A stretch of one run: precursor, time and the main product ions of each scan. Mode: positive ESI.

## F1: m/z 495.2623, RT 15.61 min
{"peakList": [[413.2643,100],[495.2682,30],[374.9417,19],[434.9425,6],[435.0482,4],[301.1486,4],[328.9163,3],[434.9680,3],[424.8572,3],[390.8730,3],[390.9594,3],[391.0208,3],[102.1266,2],[434.9136,2],[103.1435,2],[411.9568,2],[366.0260,2],[102.1344,2]]}

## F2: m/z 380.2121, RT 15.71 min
{"peakList": [[380.2111,100],[259.9404,95],[102.1283,72],[279.0949,59],[319.9404,27],[319.8782,23],[301.8660,17],[285.9428,11],[88.1138,7],[98.9745,6],[319.9916,4],[256.9643,3]]}

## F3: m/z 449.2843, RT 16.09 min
{"peakList": [[449.2877,100],[59.0633,21],[388.9534,2]]}

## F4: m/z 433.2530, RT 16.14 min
{"peakList": [[433.2547,100],[345.0550,18],[263.0520,13],[372.9620,6],[380.9152,3],[312.9549,3],[205.0133,2],[347.9626,2],[268.9994,1],[186.9934,1],[389.0444,1],[328.9251,1],[262.9789,1]]}

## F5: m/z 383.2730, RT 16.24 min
{"peakList": [[322.9909,100],[339.0028,33],[154.9350,19],[88.1128,14],[256.9669,13],[262.9092,11],[218.9519,8],[198.9642,5]]}

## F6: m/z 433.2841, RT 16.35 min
{"peakList": [[345.0561,100],[372.9326,90],[263.0517,87],[268.9968,38],[350.9885,35],[301.8943,24],[104.9911,19],[205.0125,7]]}

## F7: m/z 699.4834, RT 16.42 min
{"peakList": [[699.4937,100],[601.5168,24],[579.5353,17]]}

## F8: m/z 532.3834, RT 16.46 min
{"peakList": [[515.4153,100],[532.3861,92],[515.3613,26],[329.2135,20],[143.0159,6],[403.2391,3]]}

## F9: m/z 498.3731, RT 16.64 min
{"peakList": [[498.3763,100],[413.2668,99],[372.9715,62],[88.1121,27],[344.9396,15]]}

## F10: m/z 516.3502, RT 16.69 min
{"peakList": [[516.3534,100],[359.2063,12],[471.3309,4],[471.3168,4],[455.9939,3],[330.2096,3],[315.1888,3],[89.0568,3],[133.0945,3],[277.2176,2],[455.2257,2],[434.9284,2],[431.1396,2],[378.9107,2],[233.1895,2],[431.1088,1],[412.0673,1],[370.8687,1]]}

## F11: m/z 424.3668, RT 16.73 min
{"peakList": [[424.3666,100],[259.9761,57],[339.1599,43],[239.1470,36],[304.0150,31],[363.9811,27],[364.0349,25],[88.1130,23],[286.9535,22],[407.3514,20],[339.1411,18],[407.3263,18],[243.9565,17],[338.9752,16],[303.9762,15],[364.0140,13],[364.0481,13],[339.1896,12]]}

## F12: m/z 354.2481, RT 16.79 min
{"peakList": [[88.1137,100],[337.2212,78],[180.9834,49],[107.9695,38],[250.0100,29],[128.9531,28],[207.1026,26],[268.9953,20]]}

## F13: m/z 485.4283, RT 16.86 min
{"peakList": [[485.4277,100],[365.1422,71],[102.1281,29],[103.1310,8],[59.0615,6]]}

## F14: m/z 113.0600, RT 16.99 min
{"peakList": [[113.0596,100],[71.0143,35],[69.0434,8]]}

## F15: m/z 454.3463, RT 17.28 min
{"peakList": [[413.2664,100],[454.3511,20],[263.0121,7],[394.0020,4],[88.1119,3],[393.9712,1]]}

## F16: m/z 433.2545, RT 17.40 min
{"peakList": [[433.2551,100],[263.0547,11],[372.8906,11],[345.0599,10],[372.9404,8],[268.9669,5],[268.9994,4],[347.9533,4],[312.9491,4],[389.0486,3],[312.8631,1],[107.9642,1],[328.9514,1]]}

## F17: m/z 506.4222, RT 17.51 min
{"peakList": [[506.4265,100],[116.1426,55],[88.1133,23],[102.1302,9],[446.1864,5]]}

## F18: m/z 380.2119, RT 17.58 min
{"peakList": [[259.9392,100],[279.0883,64],[102.1282,54],[319.8840,28],[301.8714,17],[285.9534,11],[259.9659,11],[256.9705,11],[225.9229,10],[98.9786,8],[232.9726,8],[214.9504,7],[320.0086,6],[234.9058,5],[88.1154,5],[319.9960,3],[60.0816,1]]}

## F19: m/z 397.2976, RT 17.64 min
{"peakList": [[397.2984,100],[336.9691,78],[336.9993,39],[276.9486,35],[216.9464,35],[258.9413,30],[232.9601,30],[256.9655,14],[292.9972,12],[338.9613,10],[338.9731,6],[276.9301,6],[88.1177,3],[128.9491,2]]}

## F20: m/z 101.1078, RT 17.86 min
{"peakList": [[101.1091,100],[59.0625,44],[56.0622,22],[55.0571,8],[84.0882,6],[84.0956,4]]}

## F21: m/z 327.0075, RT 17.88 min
{"peakList": [[327.0121,100],[98.9826,37],[174.9885,24],[251.0007,23],[80.9763,4]]}

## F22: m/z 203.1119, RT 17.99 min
{"peakList": [[143.0540,100],[83.0005,24],[101.0083,16],[143.0125,9]]}

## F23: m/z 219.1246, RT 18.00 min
{"peakList": [[98.9756,100],[159.0322,46],[158.9950,29],[54.9878,9],[54.9958,4],[71.9503,3],[56.9692,3],[158.9070,2]]}

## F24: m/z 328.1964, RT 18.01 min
{"peakList": [[283.1730,100],[328.1919,81],[98.9846,68],[311.1692,63],[251.9991,25],[73.0331,17],[177.1084,16],[133.0882,5]]}

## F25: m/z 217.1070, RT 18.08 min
{"peakList": [[217.1054,100],[157.0172,60],[98.9754,43],[114.9164,17],[54.9874,4],[158.0108,3]]}

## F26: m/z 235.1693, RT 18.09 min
{"peakList": [[235.1665,100],[216.9512,35],[192.8845,14],[179.1046,13],[157.0157,9],[218.1017,9],[207.8630,8],[114.9225,8],[176.8805,7],[218.1216,7],[98.9749,6],[174.9367,4],[156.0731,4],[123.0454,3],[112.9232,3],[71.9424,3],[156.9301,2],[57.0760,2]]}

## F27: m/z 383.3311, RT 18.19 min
{"peakList": [[322.9895,100],[383.3334,71],[130.9331,32],[218.9464,26],[256.9636,25],[172.9799,25],[112.9211,13],[339.0056,13],[322.9528,13],[202.9681,12],[278.9662,12],[260.9936,10],[180.9784,9],[219.0211,9],[201.0132,9],[216.9667,8],[158.9624,8],[263.0266,8]]}

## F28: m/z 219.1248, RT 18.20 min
{"peakList": [[98.9764,100],[159.0327,40],[158.9974,25],[54.9876,9],[71.9522,4]]}

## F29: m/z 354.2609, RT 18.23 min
{"peakList": [[354.2588,100],[88.1124,42],[276.9368,24],[232.9262,22],[257.9666,18],[59.0505,11],[337.1353,10],[231.9383,9],[98.9774,8],[207.1008,8],[87.0467,8],[240.9413,4],[193.8914,4]]}

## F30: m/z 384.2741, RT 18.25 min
{"peakList": [[384.2690,100],[323.9938,59],[255.1223,41],[288.9246,20],[256.9611,17],[263.9487,16],[130.9320,15],[227.1263,14],[133.0822,12],[215.9497,9],[322.9908,8],[73.0291,4],[152.9100,4],[175.9153,2]]}

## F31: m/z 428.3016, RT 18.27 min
{"peakList": [[428.3000,100],[271.1490,20],[289.8937,18],[299.1503,13],[102.1282,11],[88.1141,8],[307.8923,8],[368.0187,7],[100.1099,6],[307.9604,5],[256.9747,4],[121.0641,4],[271.1708,3],[256.9837,3],[411.2027,3],[358.9576,3],[165.0864,3],[98.9849,2]]}

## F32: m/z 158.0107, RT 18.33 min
{"peakList": [[98.9768,100],[54.9858,21]]}

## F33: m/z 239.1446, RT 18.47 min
{"peakList": [[239.1413,100],[152.9180,20],[197.0992,18],[163.0685,17],[163.0828,16],[105.0350,10],[127.0916,4]]}

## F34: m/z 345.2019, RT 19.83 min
{"peakList": [[328.0815,100],[262.9809,59],[328.0105,36],[345.1998,26],[181.0172,18],[98.9854,18],[104.9939,12],[225.0056,12],[252.0013,10],[250.9970,7],[285.0631,5],[153.0652,5],[174.9971,4],[165.0037,4],[174.9892,1]]}

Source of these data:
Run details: material: lipid standards; run type: standard; method: QTOF positive mode
Data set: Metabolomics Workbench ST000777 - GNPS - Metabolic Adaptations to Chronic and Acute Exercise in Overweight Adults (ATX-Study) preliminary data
